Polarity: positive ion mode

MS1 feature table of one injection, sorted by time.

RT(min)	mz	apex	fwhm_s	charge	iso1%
12.24	113.020	3.6e1	4	-	-
12.24	172.976	1.5e1	6	-	-
12.25	165.989	4.6e1	13	-	-
12.25	128.959	2.2e1	5	-	-
12.25	115.966	1.7e1	4	-	-
12.25	454.269	1.4e1	6	-	-
12.28	140.953	2.5e1	8	-	-
12.29	143.966	4.0e1	5	-	-
12.29	139.038	1.0e1	6	-	-
12.32	223.989	6.9e1	4	-	-
12.33	101.078	2.0e1	4	-	-
12.33	157.998	2.0e1	4	-	-
12.33	110.948	7.5e0	3	-	-
12.34	182.969	9.1e1	7	-	-
12.35	195.990	2.8e1	4	-	-
12.35	161.983	5.1e0	4	-	-
12.36	110.020	8.6e1	11	-	-
12.36	130.972	2.6e1	4	-	-
12.37	115.964	1.3e1	8	-	-
12.38	100.006	1.2e1	13	-	-
12.38	102.510	8.1e0	8	-	-
12.39	139.993	4.5e1	4	-	-
12.39	139.030	1.2e1	6	-	-
12.40	126.971	1.7e1	10	-	-
12.41	114.028	7.2e0	5	-	-
12.42	112.518	3.5e1	9	-	-
12.42	110.520	1.2e1	6	-	-
12.43	111.517	4.5e1	5	-	-
12.43	113.963	2.4e1	4	-	-
12.43	114.012	9.1e0	3	-	-
12.45	223.993	7.7e1	8	-	-
12.45	124.962	1.4e1	4	-	-
12.45	354.934	1.0e1	3	-	-
12.46	113.968	3.2e1	4	-	-
12.46	141.003	3.0e1	5	-	-
12.46	142.994	2.1e1	4	-	-
12.47	113.018	3.6e1	11	-	-
12.49	354.916	1.2e1	5	-	-
12.49	171.983	8.1e0	5	-	-
12.51	147.955	1.2e1	4	-	-
12.51	147.056	5.7e0	6	-	-
12.51	125.957	1.9e1	6	-	-
12.51	126.977	1.5e1	5	-	-
12.51	138.970	1.0e1	5	-	-
12.54	139.995	4.2e1	4	-	-
12.54	195.995	3.8e1	3	-	-
12.54	130.972	3.3e1	11	-	-
12.54	113.021	3.2e1	4	-	-
12.54	156.966	7.4e0	4	-	-
12.56	143.962	6.0e1	10	-	-
12.57	158.004	2.3e1	6	-	-
12.57	112.967	7.5e0	8	-	-
12.57	249.903	4.1e0	6	-	-
12.57	145.957	2.9e1	4	-	-
12.58	241.886	4.4e1	3	-	-
12.58	102.037	1.0e1	4	-	-
12.60	113.017	4.3e1	13	-	-
12.60	112.521	4.2e1	10	-	-
12.60	128.956	1.8e1	9	-	-
12.60	119.010	1.2e1	8	-	-
12.61	153.974	2.1e1	5	-	-
12.62	139.990	4.6e1	3	-	-
12.62	115.965	1.2e1	6	-	-
12.63	114.014	1.1e1	4	-	-
12.66	100.012	1.8e1	5	-	-
12.66	146.972	8.1e0	7	-	-
12.67	223.989	8.3e1	4	-	-
12.67	139.993	5.1e1	7	-	-
12.67	149.993	1.8e1	5	-	-
12.68	110.022	7.7e1	12	-	-
12.68	142.989	1.9e1	8	-	-
12.68	126.976	1.6e1	3	-	-
12.69	100.014	2.1e1	11	-	-
12.72	143.963	6.3e1	3	-	-
12.72	102.510	5.6e0	5	-	-
12.73	111.522	7.0e1	26	-	-
12.73	165.990	4.6e1	5	-	-
12.73	128.953	1.6e1	8	-	-
12.73	110.520	1.2e1	4	-	-
12.76	159.972	2.1e1	5	-	-
12.77	101.074	2.7e1	6	-	-
12.78	130.967	2.0e1	5	-	-
12.78	172.973	1.8e1	4	-	-
12.78	183.961	1.4e1	3	-	-
12.78	231.963	1.0e1	3	-	-
12.79	100.511	6.7e1	20	-	-
12.80	112.520	4.3e1	16	-	-
12.80	224.990	2.8e1	5	-	-
12.82	156.970	1.6e1	6	-	-
12.83	108.022	1.9e1	5	-	-
12.84	429.323	3.5e1	4	-	-
12.85	144.981	1.8e1	5	-	-
12.85	142.986	1.8e1	8	-	-
12.86	143.960	5.8e1	4	-	-
12.86	158.002	1.6e1	4	-	-
12.87	154.970	6.8e1	7	-	-
12.87	102.009	6.1e0	5	-	-
12.88	385.305	2.3e1	4	-	-
12.89	286.917	1.4e1	4	-	-
12.90	110.021	7.6e1	10	-	-
12.90	139.992	5.5e1	3	-	-
12.90	100.014	1.8e1	4	-	-
12.90	128.952	1.4e1	4	-	-
12.91	145.960	2.4e1	3	-	-
12.93	143.964	6.6e1	9	-	-
12.93	284.916	2.1e1	3	-	-
12.94	158.967	9.0e1	9	-	-
12.94	101.073	3.4e1	6	-	-
12.94	108.024	1.2e1	3	-	-
12.95	429.333	2.7e1	2	-	-
12.95	130.974	2.0e1	5	-	-
12.95	102.033	1.2e1	6	-	-
12.95	113.527	6.6e0	5	-	-
12.95	186.979	9.1e1	6	-	-
12.95	115.969	1.7e1	4	-	-
12.97	102.506	4.1e0	5	-	-
12.98	223.991	8.9e1	5	-	-
12.98	141.000	5.4e1	5	-	-
12.98	165.986	4.4e1	3	-	-
12.98	354.975	6.2e0	3	-	-
12.99	100.015	1.9e1	3	-	-
12.99	110.523	9.1e0	5	-	-
13.00	113.017	4.7e1	16	-	-
13.00	155.969	1.1e1	6	-	-
13.00	102.028	8.7e0	4	-	-
13.01	158.964	8.8e1	6	-	-
13.01	110.020	7.8e1	19	-	-
13.01	130.968	1.6e1	4	-	-
13.02	284.907	3.2e1	4	-	-
13.02	126.977	1.3e1	3	-	-
13.03	165.989	3.8e1	6	-	-
13.04	101.072	3.9e1	5	-	-
13.04	145.952	2.6e1	5	-	-
13.05	183.974	2.6e1	4	-	-
13.06	157.034	8.1e0	4	-	-
13.07	111.523	7.5e1	10	-	-
13.07	139.989	5.4e1	4	-	-
13.07	195.993	3.8e1	6	-	-
13.07	113.966	3.1e1	9	-	-
13.08	142.983	2.0e1	5	-	-
13.08	193.009	6.1e0	5	-	-
13.09	193.002	1.1e1	4	-	-
13.11	125.981	1.7e1	4	-	-
13.11	114.025	1.0e1	5	-	-
13.11	115.969	1.0e1	3	-	-
13.11	236.933	9.1e0	4	-	-
13.11	108.956	5.1e0	3	-	-
13.12	158.963	7.7e1	4	-	-
13.12	143.962	6.4e1	5	-	-
13.13	100.512	7.0e1	10	-	-
13.14	284.923	2.3e1	2	-	-
13.14	313.924	1.2e1	6	-	-
13.14	101.039	1.2e1	4	-	-
13.14	531.425	1.1e1	4	-	-
13.15	167.985	9.1e0	4	-	-
13.15	124.961	7.1e0	3	-	-
13.16	110.518	1.3e1	10	-	-
13.16	101.513	8.1e0	3	-	-
13.17	113.971	3.6e1	6	-	-
13.17	111.522	8.1e1	8	-	-
13.18	128.950	9.0e0	5	-	-
13.19	154.975	7.9e1	9	-	-
13.19	178.986	1.4e1	5	-	-
13.20	112.522	4.0e1	4	-	-
13.21	139.989	5.7e1	3	-	-
13.22	115.969	1.5e1	4	-	-
13.22	181.992	1.0e1	5	-	-
13.22	119.020	9.0e0	3	-	-
13.23	150.001	1.4e1	4	-	-
13.23	108.020	1.3e1	5	-	-
13.24	158.966	7.1e1	4	-	-
13.25	102.511	1.0e1	3	-	-
13.26	101.072	3.2e1	5	-	-
13.27	155.958	9.1e0	6	-	-
13.29	100.014	1.8e1	5	-	-
13.29	126.975	1.3e1	8	-	-
13.30	158.004	1.2e1	4	-	-
13.31	115.967	1.4e1	7	-	-
13.33	142.994	2.7e1	4	-	-
13.33	141.961	8.0e1	8	-	-
13.33	137.973	1.2e1	3	-	-
13.33	111.966	1.1e1	6	-	-
13.34	443.336	1.1e1	5	-	-
13.35	101.071	3.3e1	5	-	-
13.36	145.954	2.3e1	6	-	-
13.37	112.963	6.6e0	9	-	-
13.39	154.972	6.8e1	9	-	-
13.42	110.515	1.1e1	5	-	-
13.43	139.019	1.3e1	4	-	-
13.44	142.987	2.0e1	7	-	-
13.44	114.017	1.8e1	4	-	-
13.44	102.034	9.1e0	4	-	-
13.45	128.963	1.1e1	5	-	-
13.45	531.461	8.1e0	4	-	-
13.48	113.017	5.1e1	19	-	-
13.49	100.511	6.7e1	32	-	-
13.49	112.520	5.5e1	8	-	-
13.49	125.968	1.6e1	4	-	-
13.49	185.985	1.5e1	5	-	-
13.49	354.943	1.1e1	7	-	-
